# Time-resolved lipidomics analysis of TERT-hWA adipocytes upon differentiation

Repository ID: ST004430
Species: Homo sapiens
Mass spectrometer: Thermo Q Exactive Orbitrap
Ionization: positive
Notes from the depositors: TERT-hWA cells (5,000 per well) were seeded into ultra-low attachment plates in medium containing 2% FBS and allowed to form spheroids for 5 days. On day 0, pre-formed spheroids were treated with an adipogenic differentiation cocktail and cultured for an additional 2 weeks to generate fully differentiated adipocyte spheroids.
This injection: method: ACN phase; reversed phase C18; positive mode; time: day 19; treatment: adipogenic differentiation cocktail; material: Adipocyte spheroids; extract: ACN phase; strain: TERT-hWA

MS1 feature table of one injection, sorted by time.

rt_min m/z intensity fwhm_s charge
31.25 524.3960 6.1e4 77 -
31.25 493.8945 5.9e4 19 -
31.25 281.2109 5.6e4 32 -
31.25 304.2125 5.3e4 90 -
31.25 322.2960 4.5e4 19 -
31.29 380.2285 5.9e4 161 -
31.29 316.2120 5.6e4 40 -
31.29 405.2640 4.7e4 26 -
31.33 344.8662 1.4e5 987 -
31.33 267.1581 1.3e5 946 -
31.33 469.3936 1.1e5 954 -
31.33 462.1472 9.0e4 135 -
31.38 272.1496 1.7e5 749 -
31.38 283.1524 1.5e5 683 -
31.38 293.1730 1.4e5 738 -
31.38 333.3002 1.2e5 941 -
31.38 302.1966 1.1e5 1349 -
31.38 409.3727 9.7e4 577 -
31.38 265.1050 6.8e4 447 -
31.38 665.4614 6.3e4 74 -
31.38 562.5207 6.2e4 50 -
31.38 252.0508 6.2e4 85 -
31.38 276.1447 5.8e4 74 -
31.38 263.1637 5.0e4 24 -
31.42 378.2128 1.4e5 691 -
31.42 554.1768 1.2e5 959 1
31.42 397.1841 9.4e4 598 -
31.42 497.3981 8.1e4 312 -
31.42 295.1899 6.0e4 93 -
31.42 585.4775 5.3e4 32 -
31.42 563.8223 5.0e4 56 -
31.47 602.8508 1.1e5 309 -
31.47 456.2303 6.4e4 193 -
31.51 267.2687 5.4e4 82 -
31.51 297.2055 5.2e4 24 -
31.51 341.2671 5.1e4 26 -
31.51 274.1716 5.0e4 56 -
31.51 263.1251 4.2e4 19 -
31.55 437.8758 1.8e5 893 -
31.55 563.3711 6.2e4 63 -
